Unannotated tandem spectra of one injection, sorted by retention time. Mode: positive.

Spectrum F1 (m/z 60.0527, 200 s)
#Mass	relative abundance %
59.9306	1.3
60.0447	97.6
60.0528	100.0
60.0810	64.2

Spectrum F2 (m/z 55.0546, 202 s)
#Mass	relative abundance %
51.0232	2.6
53.0025	15.6
53.0389	35.8
55.0546	100.0

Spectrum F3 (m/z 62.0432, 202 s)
#Mass	relative abundance %
54.7771	2.7
62.0432	100.0

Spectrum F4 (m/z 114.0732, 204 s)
#Mass	relative abundance %
72.0444	4.7
72.0808	4.3
72.9371	100.0
73.0468	4.5
86.0600	4.6
90.9476	63.6
91.0573	19.0
108.9582	14.9

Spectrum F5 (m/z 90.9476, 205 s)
#Mass	relative abundance %
72.9371	100.0
73.0468	17.9
79.0210	5.7
90.9476	67.4

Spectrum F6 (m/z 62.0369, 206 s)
#Mass	relative abundance %
54.7171	4.0
59.0352	4.3
59.5214	9.9
62.0369	100.0

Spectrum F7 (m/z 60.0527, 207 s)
#Mass	relative abundance %
54.0058	1.1
60.0528	100.0

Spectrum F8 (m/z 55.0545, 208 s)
#Mass	relative abundance %
53.0026	15.9
53.0389	39.0
55.0546	100.0

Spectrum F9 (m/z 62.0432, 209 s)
#Mass	relative abundance %
59.5213	5.4
62.0432	100.0

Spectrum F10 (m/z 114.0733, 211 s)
#Mass	relative abundance %
72.0444	4.3
72.0807	4.1
72.9371	100.0
73.0468	4.7
90.9476	63.8
91.0573	19.9
108.9583	17.1

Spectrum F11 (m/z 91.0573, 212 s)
#Mass	relative abundance %
61.0107	4.3
62.9899	5.0
65.0387	4.2
72.9371	100.0
73.0468	29.7
79.0210	7.7
81.0004	5.5
91.0580	99.1

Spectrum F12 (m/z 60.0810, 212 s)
#Mass	relative abundance %
54.0056	2.7
60.0810	100.0

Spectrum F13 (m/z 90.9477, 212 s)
#Mass	relative abundance %
62.9899	4.0
72.9371	100.0
73.0468	25.9
79.0211	7.4
81.0003	4.7
90.9477	65.0

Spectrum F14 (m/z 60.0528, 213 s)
#Mass	relative abundance %
53.9112	0.8
54.0058	1.5
54.9086	0.9
56.9475	0.9
60.0528	100.0

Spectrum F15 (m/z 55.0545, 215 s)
#Mass	relative abundance %
53.0025	15.1
53.0389	38.8
55.0545	100.0

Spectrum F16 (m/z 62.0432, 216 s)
#Mass	relative abundance %
57.0468	2.6
59.5213	4.0
62.0432	100.0

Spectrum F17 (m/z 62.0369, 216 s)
#Mass	relative abundance %
58.6442	4.4
59.5215	6.7
62.0369	100.0

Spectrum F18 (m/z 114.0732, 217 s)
#Mass	relative abundance %
72.0808	5.1
72.9371	100.0
73.0468	5.8
86.0712	4.5
90.9477	65.7
91.0574	25.2
108.9583	18.7

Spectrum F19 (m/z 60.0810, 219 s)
#Mass	relative abundance %
54.0059	1.5
60.0810	100.0

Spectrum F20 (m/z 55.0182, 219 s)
#Mass	relative abundance %
53.0026	42.5
53.0389	100.0
55.0181	14.7

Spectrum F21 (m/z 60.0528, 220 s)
#Mass	relative abundance %
53.9067	0.8
54.0060	1.5
60.0528	100.0

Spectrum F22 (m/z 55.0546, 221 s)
#Mass	relative abundance %
53.0025	17.9
53.0389	36.5
55.0546	100.0

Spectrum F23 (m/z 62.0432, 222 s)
#Mass	relative abundance %
54.5042	2.4
59.5216	3.9
62.0432	100.0

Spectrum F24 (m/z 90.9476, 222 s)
#Mass	relative abundance %
65.0387	4.1
72.9371	100.0
73.0468	18.5
79.0209	6.2
81.0002	4.1
90.9477	69.1

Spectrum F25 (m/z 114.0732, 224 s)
#Mass	relative abundance %
72.0808	5.1
72.9371	100.0
73.0468	5.6
90.9476	62.5
91.0573	24.0
108.9583	15.6

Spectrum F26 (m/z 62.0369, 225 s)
#Mass	relative abundance %
59.5215	4.8
62.0369	100.0

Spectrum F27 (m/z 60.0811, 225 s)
#Mass	relative abundance %
60.0447	68.5
60.0528	100.0
60.0810	54.5

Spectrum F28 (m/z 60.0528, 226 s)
#Mass	relative abundance %
50.9711	0.7
60.0528	100.0

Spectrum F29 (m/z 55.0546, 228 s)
#Mass	relative abundance %
51.0233	1.6
53.0026	17.7
53.0390	39.6
55.0546	100.0

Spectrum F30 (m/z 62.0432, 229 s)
#Mass	relative abundance %
50.2102	2.4
51.3211	2.1
58.6469	2.3
62.0433	100.0

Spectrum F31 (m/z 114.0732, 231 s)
#Mass	relative abundance %
72.9371	100.0
90.9477	62.1
91.0573	19.0
108.9583	16.1

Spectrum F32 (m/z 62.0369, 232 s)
#Mass	relative abundance %
50.0954	3.5
62.0369	100.0

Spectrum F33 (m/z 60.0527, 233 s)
#Mass	relative abundance %
52.9173	0.7
54.0059	0.8
55.0336	0.8
60.0528	100.0

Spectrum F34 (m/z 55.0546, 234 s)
#Mass	relative abundance %
51.0233	2.0
53.0026	15.4
53.0389	35.2
55.0546	100.0

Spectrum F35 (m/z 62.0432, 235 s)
#Mass	relative abundance %
62.0321	17.6
62.0369	71.2
62.0432	100.0

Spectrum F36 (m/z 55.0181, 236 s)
#Mass	relative abundance %
53.0026	46.3
53.0389	100.0
55.0182	16.2

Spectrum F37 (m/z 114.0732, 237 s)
#Mass	relative abundance %
72.0808	5.5
72.9371	100.0
73.0468	5.9
90.9476	65.0
91.0573	24.7
108.9583	15.1

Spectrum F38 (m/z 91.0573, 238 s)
#Mass	relative abundance %
65.0387	4.7
72.9371	100.0
73.0468	26.3
79.0210	6.8
81.0004	5.5
91.0580	98.4

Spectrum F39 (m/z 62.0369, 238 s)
#Mass	relative abundance %
59.5215	3.7
62.0369	100.0

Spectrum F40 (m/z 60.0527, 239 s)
#Mass	relative abundance %
50.0666	0.6
54.0059	1.4
60.0527	100.0

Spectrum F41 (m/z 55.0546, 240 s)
#Mass	relative abundance %
53.0026	16.2
53.0389	36.7
55.0545	100.0

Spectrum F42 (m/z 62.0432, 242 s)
#Mass	relative abundance %
54.4300	2.7
55.7824	2.1
59.5213	3.6
62.0433	100.0

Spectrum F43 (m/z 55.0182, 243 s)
#Mass	relative abundance %
51.0234	4.5
53.0026	42.4
53.0389	100.0
55.0182	18.6

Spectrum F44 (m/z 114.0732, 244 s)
#Mass	relative abundance %
72.0808	6.3
72.9371	100.0
73.0467	5.7
90.9476	61.1
91.0573	24.0
108.9583	16.9

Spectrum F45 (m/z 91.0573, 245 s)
#Mass	relative abundance %
65.0387	4.0
72.9371	96.7
73.0468	20.9
79.0211	7.3
81.0003	3.9
91.0579	100.0

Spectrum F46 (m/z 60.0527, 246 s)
#Mass	relative abundance %
60.0447	57.6
60.0528	100.0
60.0810	52.4

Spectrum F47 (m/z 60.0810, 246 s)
#Mass	relative abundance %
54.0058	1.8
60.0810	100.0

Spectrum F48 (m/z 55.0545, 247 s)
#Mass	relative abundance %
51.0233	1.8
53.0026	19.7
53.0389	38.5
55.0545	100.0

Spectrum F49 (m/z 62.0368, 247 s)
#Mass	relative abundance %
62.0321	24.2
62.0369	68.1
62.0432	100.0

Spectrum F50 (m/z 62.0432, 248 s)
#Mass	relative abundance %
59.5211	3.5
62.0432	100.0

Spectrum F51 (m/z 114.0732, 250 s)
#Mass	relative abundance %
72.0808	4.5
72.9371	100.0
73.0468	4.8
90.9477	62.8
91.0573	20.7
108.9583	17.2

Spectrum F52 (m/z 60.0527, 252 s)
#Mass	relative abundance %
54.0058	1.3
60.0528	100.0

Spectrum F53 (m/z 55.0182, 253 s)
#Mass	relative abundance %
53.0026	39.3
53.0389	100.0
55.0182	11.4

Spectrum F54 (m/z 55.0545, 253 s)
#Mass	relative abundance %
53.0026	17.0
53.0389	33.5
55.0546	100.0

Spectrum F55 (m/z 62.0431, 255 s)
#Mass	relative abundance %
51.9125	2.6
56.1333	2.4
59.4852	2.3
59.5215	2.8
62.0432	100.0

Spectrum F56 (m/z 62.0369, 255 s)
#Mass	relative abundance %
52.6822	3.7
53.9850	4.1
62.0369	100.0

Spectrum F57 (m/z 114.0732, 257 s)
#Mass	relative abundance %
72.9371	100.0
90.9476	64.0
91.0573	15.8
108.9582	15.0

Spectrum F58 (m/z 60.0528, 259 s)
#Mass	relative abundance %
53.0775	0.8
54.0059	0.9
60.0528	100.0

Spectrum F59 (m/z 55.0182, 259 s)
#Mass	relative abundance %
51.0233	4.6
53.0026	46.7
53.0389	100.0
55.0182	13.9

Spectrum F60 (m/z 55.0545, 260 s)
#Mass	relative abundance %
51.0234	1.5
53.0026	16.6
53.0389	37.6
55.0546	100.0

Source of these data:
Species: Homo sapiens
Method: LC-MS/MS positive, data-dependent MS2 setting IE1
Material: serum (reference material SRM 971)
Dataset: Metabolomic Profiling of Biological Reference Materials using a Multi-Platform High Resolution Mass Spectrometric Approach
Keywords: Metabolomics, Biofluid
